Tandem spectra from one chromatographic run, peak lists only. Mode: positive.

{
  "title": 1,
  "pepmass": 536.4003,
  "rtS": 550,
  "MZ": [115.111,117.091,173.153,175.132,204.157,214.153,231.196,233.173,266.283,289.236,291.215,347.272,407.301,523.381],
  "abundance": [31.9,62.9,76.2,59.7,26.6,32.3,49.6,100.0,26.2,32.3,64.9,27.0,44.8,26.2]
}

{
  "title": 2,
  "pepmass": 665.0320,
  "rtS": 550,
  "MZ": [117.091,173.152,233.174,655.995,656.490,656.835,657.153,658.483,658.801,659.147,662.174,662.505,662.829,663.487],
  "abundance": [47.9,80.0,35.0,37.1,42.9,62.1,60.0,42.1,37.1,42.1,84.3,100.0,42.9,77.1]
}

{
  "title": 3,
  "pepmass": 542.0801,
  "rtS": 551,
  "MZ": [117.092,173.152,175.131,214.154,231.194,233.174,243.176,251.185,269.716,271.190,289.239,298.742,540.410,540.536],
  "abundance": [56.5,100.0,32.9,34.9,40.4,100.0,29.0,26.3,38.4,41.2,54.5,43.9,35.3,57.7]
}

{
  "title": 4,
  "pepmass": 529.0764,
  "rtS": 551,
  "MZ": [117.091,137.106,145.123,173.154,174.142,175.132,176.137,203.163,204.153,232.181,233.174,234.175,291.216,349.260],
  "abundance": [63.2,13.4,20.9,41.4,15.9,53.1,19.7,19.7,21.8,18.4,100.0,18.4,28.9,24.7]
}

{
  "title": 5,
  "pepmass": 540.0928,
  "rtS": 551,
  "MZ": [115.110,117.093,173.153,175.133,186.120,214.156,231.196,233.174,243.175,272.195,291.217,301.213,301.719,523.470],
  "abundance": [51.1,55.8,100.0,27.7,28.9,94.9,37.5,32.8,24.3,37.5,36.6,24.7,23.8,47.7]
}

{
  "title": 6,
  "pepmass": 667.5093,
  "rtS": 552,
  "MZ": [115.111,117.090,173.152,175.131,233.173,655.992,656.496,657.001,658.477,664.511,665.011,665.144,665.514,665.817],
  "abundance": [6.9,10.7,18.6,6.0,8.2,10.6,24.4,8.0,6.2,93.6,100.0,6.9,59.9,6.5]
}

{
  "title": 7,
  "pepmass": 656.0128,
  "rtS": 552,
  "MZ": [115.113,117.090,173.152,231.193,298.739,301.211,327.759,341.299,347.284,356.783,357.282,385.806,603.539,641.567],
  "abundance": [38.1,87.6,100.0,36.3,62.8,39.8,37.2,54.9,32.7,35.4,64.6,33.6,53.1,33.6]
}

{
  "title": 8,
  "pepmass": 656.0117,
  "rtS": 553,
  "MZ": [115.111,117.091,173.153,175.133,231.197,233.174,234.180,269.718,272.200,289.229,298.740,327.759,348.280,357.288],
  "abundance": [43.9,34.1,100.0,24.2,23.3,43.9,23.3,52.5,24.2,25.1,39.5,26.9,22.9,20.6]
}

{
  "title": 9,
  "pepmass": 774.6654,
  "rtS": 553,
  "MZ": [173.153,175.133,214.153,231.197,254.284,255.295,266.284,284.295,594.581,595.594,612.592,613.594,614.600,773.054],
  "abundance": [34.0,10.4,17.4,13.9,15.4,11.2,45.4,27.3,28.3,10.7,100.0,42.2,11.9,20.3]
}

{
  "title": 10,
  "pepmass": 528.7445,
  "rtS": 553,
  "MZ": [115.111,117.090,145.121,173.154,174.144,175.132,203.163,204.157,232.186,233.174,291.216,349.257,407.296,465.336],
  "abundance": [37.4,48.6,21.3,30.1,44.2,84.3,34.9,18.5,28.5,100.0,60.3,30.5,21.3,19.3]
}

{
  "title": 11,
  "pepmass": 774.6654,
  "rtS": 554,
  "MZ": [117.089,173.154,184.072,231.198,234.175,243.177,266.282,267.286,284.293,594.570,612.592,613.595,614.596,773.073],
  "abundance": [9.7,20.6,7.5,7.8,7.7,8.8,21.6,10.1,24.8,8.9,100.0,48.2,18.2,9.6]
}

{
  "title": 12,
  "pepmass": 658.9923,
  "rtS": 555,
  "MZ": [115.111,117.091,173.153,175.132,231.195,233.174,269.718,272.195,289.237,298.741,327.763,655.997,656.497,657.001],
  "abundance": [45.4,16.6,91.2,20.6,41.3,29.5,37.9,19.8,19.5,23.8,17.0,100.0,96.7,48.2]
}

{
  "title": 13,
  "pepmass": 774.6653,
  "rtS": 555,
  "MZ": [173.154,214.153,233.174,266.282,284.293,285.297,289.237,594.576,595.583,612.590,613.591,614.596,772.572,773.059],
  "abundance": [11.2,10.0,11.4,32.8,27.2,9.4,8.5,15.6,10.2,100.0,45.5,11.4,8.9,8.5]
}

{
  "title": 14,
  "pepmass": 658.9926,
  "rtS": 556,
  "MZ": [115.111,117.091,173.153,231.195,233.175,269.718,272.196,289.237,298.739,299.241,327.762,655.996,656.497,657.000],
  "abundance": [32.5,28.0,62.1,33.7,18.2,21.0,21.5,16.9,18.0,12.2,13.7,100.0,69.5,42.4]
}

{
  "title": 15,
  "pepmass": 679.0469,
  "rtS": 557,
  "MZ": [115.112,117.090,173.153,175.134,231.194,255.230,670.522,674.976,675.477,675.849,675.976,676.480,676.970,677.452],
  "abundance": [18.9,13.5,28.4,17.6,14.4,46.0,14.9,26.1,100.0,15.3,57.2,28.8,16.7,87.4]
}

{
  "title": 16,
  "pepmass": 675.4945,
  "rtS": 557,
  "MZ": [115.075,173.153,175.133,231.193,233.173,255.233,280.261,283.259,298.740,666.956,667.456,670.018,670.500,673.558],
  "abundance": [47.1,78.2,39.1,42.6,52.9,100.0,44.8,40.2,34.5,35.6,36.8,50.6,46.0,42.6]
}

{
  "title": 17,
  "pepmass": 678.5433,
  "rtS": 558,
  "MZ": [115.113,117.091,173.151,199.171,255.233,327.761,666.977,670.030,670.505,674.972,675.474,675.979,676.475,676.977],
  "abundance": [12.0,15.0,15.0,12.9,26.7,16.8,12.9,12.3,12.3,52.3,100.0,43.8,45.3,18.3]
}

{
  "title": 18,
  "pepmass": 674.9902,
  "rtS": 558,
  "MZ": [115.112,173.152,231.197,233.174,247.193,255.231,310.288,666.450,666.969,670.967,671.469,671.984,672.030,672.823],
  "abundance": [65.1,42.4,24.2,28.8,22.7,50.8,22.7,20.5,54.5,84.1,100.0,20.5,37.9,21.2]
}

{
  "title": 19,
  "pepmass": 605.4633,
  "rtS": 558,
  "MZ": [115.112,173.153,175.130,176.136,233.174,269.720,301.215,342.246,598.118,598.456,599.773,600.103,600.765,603.795],
  "abundance": [31.7,50.3,40.1,28.7,49.7,61.7,29.9,31.1,55.7,71.8,52.7,100.0,32.9,86.2]
}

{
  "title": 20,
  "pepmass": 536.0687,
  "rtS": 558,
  "MZ": [115.075,115.112,117.092,173.152,175.132,231.194,233.175,243.176,291.216,292.220,347.282,349.255,407.298,429.276],
  "abundance": [18.3,57.5,70.9,44.4,100.0,45.9,85.4,21.6,39.6,18.7,32.5,24.6,29.5,19.8]
}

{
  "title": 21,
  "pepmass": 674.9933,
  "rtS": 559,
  "MZ": [115.112,137.109,173.155,174.157,231.192,255.234,291.217,312.287,666.461,670.027,670.463,670.973,671.465,671.975],
  "abundance": [37.9,27.0,38.8,50.5,32.4,47.8,34.2,27.9,34.2,28.8,32.4,79.3,100.0,47.8]
}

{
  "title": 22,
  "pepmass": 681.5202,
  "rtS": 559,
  "MZ": [115.074,115.108,117.094,173.152,199.165,233.173,675.845,677.948,678.450,678.523,678.591,679.028,679.531,679.630],
  "abundance": [8.9,9.9,18.1,10.3,8.5,9.9,14.3,17.4,17.4,81.2,13.6,100.0,37.3,11.7]
}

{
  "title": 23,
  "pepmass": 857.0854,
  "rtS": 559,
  "MZ": [117.093,173.151,231.190,814.569,815.073,815.575,816.072,822.566,824.071,831.536,832.050,832.536,833.043,833.543],
  "abundance": [8.6,16.3,9.1,100.0,65.8,41.5,13.0,9.6,8.6,10.1,10.6,10.6,13.2,8.8]
}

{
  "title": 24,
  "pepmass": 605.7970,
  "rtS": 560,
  "MZ": [115.112,117.091,173.152,233.176,269.719,298.742,301.219,598.123,598.452,599.768,600.105,600.441,603.795,604.129],
  "abundance": [50.3,28.7,38.1,43.7,34.3,60.2,38.1,53.1,68.5,75.1,100.0,61.3,80.7,34.8]
}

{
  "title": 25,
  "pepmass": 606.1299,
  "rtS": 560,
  "MZ": [173.154,233.172,298.738,598.120,598.451,598.785,599.767,600.107,600.446,601.760,603.405,603.794,604.130,604.461],
  "abundance": [72.9,57.2,36.7,49.4,52.4,37.9,75.3,57.2,50.6,59.0,38.6,53.0,100.0,59.6]
}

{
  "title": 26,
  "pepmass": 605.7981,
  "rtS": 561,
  "MZ": [117.090,173.153,175.134,231.192,301.217,327.763,598.118,598.453,598.790,599.123,599.773,600.108,603.798,604.127],
  "abundance": [45.7,66.9,48.6,46.5,43.7,38.0,63.3,76.4,57.6,44.1,94.3,83.7,100.0,98.0]
}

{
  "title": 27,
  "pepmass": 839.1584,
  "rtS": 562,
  "MZ": [99.081,115.111,117.090,157.124,173.152,175.133,231.196,233.175,801.602,814.570,815.069,836.133,836.624,837.638],
  "abundance": [34.4,97.6,72.0,53.6,100.0,64.0,61.6,72.8,42.4,40.0,64.0,34.4,38.4,59.2]
}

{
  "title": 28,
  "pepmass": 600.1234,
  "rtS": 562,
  "MZ": [115.112,117.092,173.155,175.132,231.194,233.175,243.172,269.718,270.220,298.742,309.280,327.759,598.121,598.455],
  "abundance": [32.0,26.6,53.6,19.8,26.1,82.7,21.5,18.7,19.3,27.8,25.5,24.9,100.0,42.8]
}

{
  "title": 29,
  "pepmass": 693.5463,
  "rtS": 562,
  "MZ": [117.092,173.154,175.130,269.718,280.263,295.296,298.739,387.274,685.014,685.511,690.652,691.197,691.684,691.940],
  "abundance": [77.7,100.0,37.7,55.3,42.4,34.1,63.6,43.5,35.3,38.8,62.4,34.1,34.1,42.4]
}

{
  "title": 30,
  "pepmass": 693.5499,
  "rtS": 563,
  "MZ": [115.110,117.091,173.153,231.194,233.180,280.262,298.280,301.720,308.296,309.240,685.019,685.520,691.683,691.991],
  "abundance": [27.6,35.9,64.1,38.3,26.3,27.6,21.6,21.6,26.3,25.1,100.0,42.5,24.6,24.0]
}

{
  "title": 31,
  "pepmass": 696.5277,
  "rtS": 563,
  "MZ": [115.111,117.089,173.155,175.131,231.195,233.175,685.018,685.522,686.025,686.512,693.533,693.661,694.033,694.535],
  "abundance": [9.2,10.1,13.5,5.5,5.2,5.5,19.7,8.6,8.6,6.2,100.0,7.4,97.1,30.0]
}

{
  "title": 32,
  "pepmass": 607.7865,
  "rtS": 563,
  "MZ": [115.111,173.154,214.154,243.176,272.195,598.788,599.774,600.108,600.441,601.425,604.464,605.450,605.784,606.117],
  "abundance": [9.2,19.0,9.2,12.5,10.8,10.7,22.9,19.9,15.4,8.3,11.5,59.2,100.0,55.6]
}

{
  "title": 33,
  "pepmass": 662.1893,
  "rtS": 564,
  "MZ": [115.112,117.092,173.153,175.133,231.196,233.174,234.178,298.741,656.001,656.163,656.498,656.999,657.814,658.474],
  "abundance": [29.1,34.7,47.6,19.7,17.5,34.7,20.6,23.1,58.3,24.3,100.0,18.2,20.1,20.1]
}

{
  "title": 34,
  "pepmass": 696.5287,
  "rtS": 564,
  "MZ": [115.112,117.091,173.152,175.133,231.192,233.176,270.221,685.017,685.522,687.498,693.531,693.671,694.034,694.535],
  "abundance": [4.5,5.8,8.6,3.6,6.5,5.4,3.8,7.3,7.9,4.9,100.0,3.5,94.8,44.1]
}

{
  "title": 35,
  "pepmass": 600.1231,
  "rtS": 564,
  "MZ": [115.111,117.090,173.153,231.197,233.175,243.178,269.720,291.213,298.739,299.242,301.217,327.761,598.123,598.454],
  "abundance": [35.0,49.3,100.0,27.0,49.5,21.5,45.6,19.6,27.4,18.8,21.7,42.1,92.0,81.4]
}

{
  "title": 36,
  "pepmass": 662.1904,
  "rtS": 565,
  "MZ": [115.112,117.091,173.153,175.131,233.175,487.322,655.995,656.162,656.499,656.830,657.160,657.826,658.146,658.478],
  "abundance": [31.0,34.7,85.8,20.9,37.3,25.4,63.1,39.2,100.0,62.7,29.9,30.2,20.5,32.5]
}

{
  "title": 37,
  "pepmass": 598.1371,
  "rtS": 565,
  "MZ": [115.112,117.090,173.153,174.157,175.133,214.157,231.194,233.174,269.720,289.237,291.214,301.216,327.762,330.236],
  "abundance": [59.6,50.5,100.0,28.0,50.8,41.0,51.8,82.1,81.4,51.1,30.3,38.4,36.2,34.2]
}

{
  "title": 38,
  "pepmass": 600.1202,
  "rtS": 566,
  "MZ": [115.111,117.090,173.152,175.132,231.196,233.173,269.718,289.238,298.740,327.760,385.805,405.319,598.120,598.456],
  "abundance": [35.3,34.7,91.5,42.8,39.2,66.0,59.2,21.1,64.2,27.9,21.9,23.0,96.2,100.0]
}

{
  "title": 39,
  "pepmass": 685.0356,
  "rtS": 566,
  "MZ": [115.111,117.091,173.153,231.194,233.174,269.719,327.759,677.830,681.845,682.181,682.517,682.835,683.174,683.498],
  "abundance": [23.5,32.9,84.0,37.4,25.7,25.0,25.7,22.1,33.6,43.7,43.8,59.7,24.0,100.0]
}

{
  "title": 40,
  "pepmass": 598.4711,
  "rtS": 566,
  "MZ": [115.111,117.090,173.154,175.132,231.193,233.174,241.200,243.176,269.720,272.195,289.235,298.738,327.759,342.255],
  "abundance": [51.7,49.9,100.0,43.8,49.9,70.2,27.0,35.1,70.5,37.7,26.0,52.9,24.2,36.6]
}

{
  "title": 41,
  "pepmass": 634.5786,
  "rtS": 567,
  "MZ": [117.091,173.154,199.170,227.199,233.176,255.231,256.236,269.714,283.258,297.284,337.270,347.274,426.398,631.577],
  "abundance": [16.3,22.7,23.2,28.3,23.2,100.0,27.9,16.7,23.6,18.0,18.9,19.3,15.5,18.5]
}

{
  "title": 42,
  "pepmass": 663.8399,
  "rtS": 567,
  "MZ": [115.110,117.090,173.153,175.132,233.171,655.996,656.164,656.496,656.835,658.150,658.478,658.823,661.839,662.171],
  "abundance": [18.0,20.4,38.9,10.3,11.9,31.8,23.0,33.6,18.2,30.9,18.0,10.1,100.0,97.3]
}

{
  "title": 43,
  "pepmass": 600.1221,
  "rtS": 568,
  "MZ": [115.111,117.090,173.153,175.132,214.153,231.194,233.174,269.720,270.218,272.198,298.741,327.760,598.121,598.456],
  "abundance": [18.1,40.3,50.2,19.7,23.1,28.9,46.5,60.4,16.3,23.5,42.7,16.8,83.1,100.0]
}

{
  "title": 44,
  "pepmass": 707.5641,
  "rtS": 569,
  "MZ": [115.111,173.154,175.136,184.071,281.244,283.263,365.139,695.475,700.039,703.995,704.496,704.599,705.000,705.500],
  "abundance": [14.2,16.5,7.9,9.0,12.5,10.0,12.1,10.4,8.1,100.0,68.7,8.6,43.2,30.1]
}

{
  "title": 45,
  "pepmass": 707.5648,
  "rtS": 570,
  "MZ": [115.112,173.153,281.245,327.758,521.338,695.472,699.535,703.997,704.496,704.602,704.997,705.498,705.599,705.998],
  "abundance": [17.5,29.6,12.6,7.8,7.1,7.3,8.6,61.7,100.0,7.6,74.4,24.2,12.8,8.6]
}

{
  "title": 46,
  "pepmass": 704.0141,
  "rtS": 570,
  "MZ": [115.110,173.153,175.132,231.193,269.725,281.249,359.028,695.483,699.503,699.993,700.493,700.989,701.538,702.187],
  "abundance": [54.1,52.2,24.4,39.5,24.9,36.1,24.4,27.3,30.7,100.0,81.0,30.2,26.3,38.1]
}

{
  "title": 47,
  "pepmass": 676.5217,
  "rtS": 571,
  "MZ": [115.110,117.091,173.154,174.157,175.132,231.194,233.174,234.180,283.263,349.259,407.294,581.425,674.626,676.515],
  "abundance": [61.9,50.0,100.0,28.1,31.2,41.5,41.5,30.0,61.5,29.6,29.2,23.5,43.5,32.7]
}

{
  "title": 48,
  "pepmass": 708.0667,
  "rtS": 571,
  "MZ": [115.112,117.093,173.154,281.247,282.255,365.139,699.033,703.996,704.498,704.598,705.000,705.498,705.604,706.474],
  "abundance": [13.3,14.4,25.6,34.7,22.7,15.5,17.1,28.3,84.0,18.7,62.1,27.5,16.8,100.0]
}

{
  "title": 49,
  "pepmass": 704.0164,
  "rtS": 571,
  "MZ": [115.112,173.152,253.212,281.247,695.493,695.975,696.476,699.493,699.990,700.490,700.866,700.994,701.194,701.526],
  "abundance": [19.4,27.6,23.5,53.6,21.4,27.6,18.9,24.0,100.0,74.5,20.9,44.9,21.9,33.2]
}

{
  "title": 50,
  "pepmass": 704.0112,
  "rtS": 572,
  "MZ": [115.112,184.074,233.168,253.214,281.246,282.251,695.204,699.535,699.991,700.493,700.989,701.179,701.536,702.186],
  "abundance": [18.9,22.2,21.2,18.4,100.0,19.8,18.9,19.3,52.8,49.5,58.5,20.3,30.7,20.8]
}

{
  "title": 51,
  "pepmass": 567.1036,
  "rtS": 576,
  "MZ": [115.112,117.090,173.154,214.152,231.193,233.177,269.717,282.279,289.240,300.289,561.079,561.408,561.740,563.063],
  "abundance": [76.8,38.8,68.7,46.2,46.2,55.8,53.0,66.0,40.8,49.6,88.4,100.0,46.2,43.5]
}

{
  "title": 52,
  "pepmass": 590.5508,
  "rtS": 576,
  "MZ": [115.110,117.091,173.154,175.134,186.124,199.170,227.199,231.195,233.173,234.176,255.231,256.234,283.263,291.212],
  "abundance": [8.4,34.5,19.8,24.7,9.0,10.7,11.1,11.2,17.1,7.9,100.0,19.5,10.8,10.1]
}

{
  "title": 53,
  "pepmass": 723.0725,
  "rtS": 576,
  "MZ": [115.111,117.090,173.152,175.137,233.176,283.265,714.033,714.540,715.040,715.531,719.879,720.545,721.204,721.537],
  "abundance": [43.5,38.5,100.0,38.5,26.0,46.5,39.0,28.0,29.0,23.5,27.5,39.5,27.0,63.5]
}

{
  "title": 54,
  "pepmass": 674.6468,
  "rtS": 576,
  "MZ": [117.090,175.126,215.155,231.193,233.173,255.228,281.246,283.263,284.266,309.275,639.592,640.593,657.608,672.605],
  "abundance": [11.2,8.1,6.9,7.7,11.4,7.1,7.9,100.0,22.1,17.3,9.7,8.4,8.4,6.9]
}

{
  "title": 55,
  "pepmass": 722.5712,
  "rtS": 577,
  "MZ": [117.091,173.154,174.157,175.139,231.195,233.179,283.260,714.038,714.543,719.878,720.220,720.550,720.628,720.884],
  "abundance": [73.1,87.5,49.4,28.7,38.1,52.5,40.6,86.9,78.1,69.4,100.0,80.0,39.4,44.4]
}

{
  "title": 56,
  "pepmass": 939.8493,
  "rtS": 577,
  "MZ": [263.237,339.293,601.521,602.523,603.534,604.539,605.538,621.547,883.776,884.780,885.786,901.628,902.140,902.635],
  "abundance": [18.1,11.3,51.9,16.4,100.0,34.9,12.7,12.4,15.9,11.2,27.3,10.3,10.4,9.0]
}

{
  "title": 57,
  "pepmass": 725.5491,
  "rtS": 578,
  "MZ": [115.111,117.092,173.154,174.155,175.134,233.176,714.044,714.543,715.044,716.524,722.201,722.555,723.054,723.556],
  "abundance": [10.3,5.6,7.5,3.6,3.5,3.2,6.8,7.6,3.2,3.9,4.5,81.9,100.0,39.5]
}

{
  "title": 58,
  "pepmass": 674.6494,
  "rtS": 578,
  "MZ": [117.095,173.155,175.132,233.174,255.232,281.245,283.262,284.264,291.219,301.225,309.276,311.292,657.603,672.607],
  "abundance": [10.6,14.4,10.4,9.3,27.7,9.6,100.0,19.9,18.9,12.2,20.7,12.5,11.4,9.6]
}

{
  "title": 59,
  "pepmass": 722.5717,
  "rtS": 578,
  "MZ": [115.112,117.092,173.153,175.133,231.198,233.175,283.263,714.040,714.544,715.040,717.014,719.886,720.221,720.557],
  "abundance": [57.1,57.9,100.0,30.5,32.0,50.0,26.9,58.4,62.4,21.8,15.7,23.1,37.1,17.5]
}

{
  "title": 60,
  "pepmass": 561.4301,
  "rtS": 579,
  "MZ": [117.091,173.153,175.134,231.195,233.175,241.199,243.173,269.718,272.193,289.238,298.740,301.215,559.427,559.764],
  "abundance": [72.2,100.0,38.7,37.1,73.8,30.6,32.3,54.4,28.6,31.9,66.1,37.1,86.7,44.4]
}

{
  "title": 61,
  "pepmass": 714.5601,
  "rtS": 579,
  "MZ": [115.112,117.092,157.126,173.153,231.195,243.190,255.155,269.717,298.740,307.744,327.761,385.799,414.822,501.895],
  "abundance": [100.0,21.5,13.8,74.2,45.0,14.6,12.7,20.4,33.8,13.5,33.1,13.5,14.6,13.5]
}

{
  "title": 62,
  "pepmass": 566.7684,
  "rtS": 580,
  "MZ": [117.090,173.154,233.174,243.174,272.195,282.280,300.286,310.310,559.422,559.760,561.076,561.409,561.753,563.063],
  "abundance": [33.1,49.0,47.1,40.1,31.1,91.8,38.9,63.4,38.5,46.7,83.6,100.0,31.1,31.9]
}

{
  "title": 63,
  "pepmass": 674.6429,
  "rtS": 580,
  "MZ": [175.133,214.162,241.197,249.201,255.231,269.715,283.263,284.265,291.213,309.277,311.293,640.581,657.604,658.598],
  "abundance": [14.6,9.7,10.1,9.7,10.8,18.7,100.0,57.8,13.1,13.1,19.8,12.3,11.6,11.9]
}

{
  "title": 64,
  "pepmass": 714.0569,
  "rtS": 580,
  "MZ": [115.111,117.091,159.139,173.154,175.132,231.196,232.195,233.174,269.724,289.233,298.741,308.243,327.761,356.785],
  "abundance": [60.6,18.4,21.3,100.0,15.2,45.4,17.4,24.6,26.1,12.8,34.3,12.1,18.4,15.2]
}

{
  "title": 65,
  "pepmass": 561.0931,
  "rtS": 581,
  "MZ": [115.112,117.092,173.153,214.155,231.195,233.174,243.176,269.719,272.196,289.237,298.738,301.218,327.761,559.429],
  "abundance": [43.4,52.5,100.0,39.6,24.9,63.3,42.8,32.5,22.3,42.5,32.0,25.8,28.7,28.4]
}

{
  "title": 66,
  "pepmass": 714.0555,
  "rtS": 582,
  "MZ": [115.111,117.090,173.153,174.157,231.195,232.196,233.174,241.202,269.718,289.237,291.216,298.740,327.761,356.781],
  "abundance": [59.7,40.1,100.0,24.5,57.4,22.3,31.1,19.0,34.6,22.1,20.8,54.8,24.7,22.3]
}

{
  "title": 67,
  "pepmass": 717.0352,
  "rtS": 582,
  "MZ": [115.112,117.090,173.153,231.193,233.173,243.177,269.720,270.223,298.739,327.761,414.825,714.036,714.540,715.040],
  "abundance": [25.1,20.4,54.5,33.6,22.6,11.6,16.2,11.3,17.8,15.9,11.4,74.4,100.0,31.5]
}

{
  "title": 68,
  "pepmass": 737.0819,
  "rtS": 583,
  "MZ": [115.111,117.088,157.122,175.132,233.172,269.246,299.741,714.028,733.020,733.518,734.017,734.531,734.881,735.490],
  "abundance": [26.8,34.2,26.0,26.8,52.0,30.9,26.8,26.0,49.6,70.0,85.4,51.2,32.5,100.0]
}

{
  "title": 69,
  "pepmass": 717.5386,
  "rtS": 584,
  "MZ": [115.111,117.091,173.153,174.157,175.132,231.194,233.174,269.717,289.233,298.740,714.039,714.540,715.038,715.540],
  "abundance": [43.7,32.7,100.0,20.5,26.6,50.9,27.4,34.3,18.8,36.0,70.6,98.6,50.8,22.2]
}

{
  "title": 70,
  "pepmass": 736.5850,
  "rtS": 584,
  "MZ": [115.076,115.113,117.089,173.153,175.135,184.073,233.173,289.242,483.363,733.019,733.519,734.019,734.520,735.029],
  "abundance": [24.0,39.0,23.4,32.5,24.0,24.7,18.8,20.8,28.6,72.1,100.0,74.7,51.3,18.8]
}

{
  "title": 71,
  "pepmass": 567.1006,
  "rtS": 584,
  "MZ": [173.153,214.153,231.193,233.173,243.175,269.717,272.196,301.214,559.426,559.762,561.082,561.411,561.746,563.063],
  "abundance": [69.5,58.8,51.9,68.7,81.7,51.9,82.5,50.4,71.0,61.8,100.0,62.6,54.2,60.3]
}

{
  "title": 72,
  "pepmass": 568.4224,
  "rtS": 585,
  "MZ": [117.091,173.150,214.156,231.195,233.176,243.175,269.720,301.216,330.239,561.077,561.410,561.745,562.731,566.752],
  "abundance": [36.4,22.9,40.4,26.0,23.7,22.9,26.5,27.1,21.7,63.0,42.4,30.2,23.2,100.0]
}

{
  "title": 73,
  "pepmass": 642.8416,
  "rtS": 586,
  "MZ": [115.110,117.090,173.155,231.191,233.176,341.303,472.872,605.550,606.545,636.821,637.152,637.480,638.793,639.136],
  "abundance": [41.4,57.0,96.3,26.3,39.3,50.5,25.3,25.8,24.2,100.0,59.7,60.8,71.0,43.0]
}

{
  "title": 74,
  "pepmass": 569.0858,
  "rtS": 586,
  "MZ": [115.112,117.091,173.153,233.174,243.175,272.195,561.076,561.409,561.740,562.729,563.062,566.752,567.085,567.421],
  "abundance": [27.6,17.5,24.6,21.7,30.1,21.7,40.0,67.6,17.9,26.7,36.6,97.3,100.0,60.7]
}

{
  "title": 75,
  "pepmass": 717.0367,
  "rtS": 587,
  "MZ": [115.111,117.091,173.153,231.193,233.174,269.719,272.199,298.738,301.217,327.760,347.277,714.038,714.540,715.043],
  "abundance": [31.0,16.1,83.6,45.5,12.6,28.1,12.9,14.7,12.6,16.5,12.7,100.0,87.0,49.0]
}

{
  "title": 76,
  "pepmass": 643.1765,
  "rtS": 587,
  "MZ": [117.090,173.153,233.174,269.719,272.196,327.760,605.551,636.814,637.147,637.483,638.466,638.804,639.132,639.471],
  "abundance": [31.2,81.9,61.4,28.8,34.9,41.9,44.7,54.0,100.0,63.8,45.1,72.6,61.4,54.9]
}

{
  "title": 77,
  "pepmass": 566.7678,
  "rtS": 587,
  "MZ": [115.111,117.090,173.153,214.154,301.216,559.426,559.756,560.092,561.078,561.409,561.745,562.725,563.064,563.385],
  "abundance": [43.5,44.6,60.6,46.9,40.6,47.8,62.0,45.8,100.0,90.1,46.1,49.6,53.0,38.0]
}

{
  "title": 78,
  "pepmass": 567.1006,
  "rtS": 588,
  "MZ": [117.090,173.155,214.156,231.193,233.173,272.194,301.218,559.423,559.759,560.097,561.080,561.411,561.747,563.061],
  "abundance": [37.8,39.6,43.2,33.3,33.6,36.0,49.9,40.5,47.8,47.5,83.5,100.0,66.4,45.3]
}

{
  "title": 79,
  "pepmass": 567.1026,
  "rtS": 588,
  "MZ": [173.154,214.154,233.176,243.174,269.718,272.198,301.218,559.759,561.077,561.413,561.747,562.732,563.063,565.100],
  "abundance": [35.6,42.6,35.4,43.6,29.2,36.2,32.2,42.9,89.2,100.0,39.2,32.2,40.2,29.9]
}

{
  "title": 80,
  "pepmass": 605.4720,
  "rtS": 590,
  "MZ": [117.091,173.151,175.136,214.154,233.175,269.718,598.121,598.455,598.789,599.119,599.772,600.105,600.442,603.796],
  "abundance": [41.7,44.8,27.3,38.6,52.4,29.0,71.3,55.2,53.8,36.6,100.0,75.7,36.9,68.7]
}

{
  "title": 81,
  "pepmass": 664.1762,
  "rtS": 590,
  "MZ": [115.111,117.091,173.153,214.153,231.198,233.175,269.726,656.156,656.500,656.831,657.157,661.836,662.173,662.507],
  "abundance": [11.8,29.4,23.2,13.3,14.7,12.3,11.0,27.0,28.4,22.8,13.6,76.8,100.0,31.6]
}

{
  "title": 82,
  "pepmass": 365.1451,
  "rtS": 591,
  "MZ": [107.969,138.137,158.959,184.076,362.809,363.207],
  "abundance": [52.5,47.5,50.0,100.0,57.5,47.5]
}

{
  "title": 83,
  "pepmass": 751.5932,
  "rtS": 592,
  "MZ": [115.077,115.112,117.092,173.153,184.076,217.178,231.195,233.174,446.322,572.539,744.089,748.572,749.528,749.583],
  "abundance": [31.9,68.1,48.9,100.0,36.2,26.6,30.9,27.7,48.9,27.7,36.2,29.8,44.7,45.8]
}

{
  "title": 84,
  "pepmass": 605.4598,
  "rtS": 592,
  "MZ": [115.111,117.090,173.153,233.175,269.719,298.738,598.120,598.458,598.793,599.125,599.774,600.110,600.442,603.794],
  "abundance": [38.0,28.1,45.8,22.8,29.4,19.0,43.0,100.0,32.2,29.6,86.1,60.3,32.9,83.0]
}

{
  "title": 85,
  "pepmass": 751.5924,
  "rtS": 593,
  "MZ": [115.112,117.091,173.152,175.133,233.171,291.216,369.257,405.328,705.862,716.179,743.055,743.559,748.080,749.576],
  "abundance": [26.2,100.0,97.2,29.1,53.2,23.4,34.0,29.8,18.4,17.0,35.5,17.0,17.7,32.6]
}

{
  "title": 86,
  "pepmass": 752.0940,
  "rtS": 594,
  "MZ": [115.112,117.091,159.134,173.151,184.075,233.179,283.264,299.241,370.273,696.531,744.062,749.557,749.614,750.570],
  "abundance": [100.0,74.2,45.2,83.9,34.4,37.6,35.5,49.4,35.5,51.6,47.3,46.2,77.4,52.7]
}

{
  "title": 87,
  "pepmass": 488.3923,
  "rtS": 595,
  "MZ": [115.111,259.124,319.193,321.210,337.204,337.273,339.220,339.290,340.224,355.214,356.222,357.227,373.229,375.238],
  "abundance": [24.7,26.8,54.4,59.4,53.6,26.8,100.0,31.2,52.9,58.7,42.8,92.0,29.7,63.1]
}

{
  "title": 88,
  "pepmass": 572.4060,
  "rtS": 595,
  "MZ": [189.004,247.055,260.137,289.096,539.499,566.638,568.721,569.076,569.398,569.569,569.718,570.057,570.392,570.729],
  "abundance": [27.3,36.0,23.3,24.4,27.9,24.4,40.7,36.0,38.4,23.8,23.8,88.4,100.0,68.0]
}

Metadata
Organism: Homo sapiens
Mass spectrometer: maXis
Study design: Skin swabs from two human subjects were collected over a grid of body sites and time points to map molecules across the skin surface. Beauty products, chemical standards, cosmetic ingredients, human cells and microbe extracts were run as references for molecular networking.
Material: skin swab
Dataset: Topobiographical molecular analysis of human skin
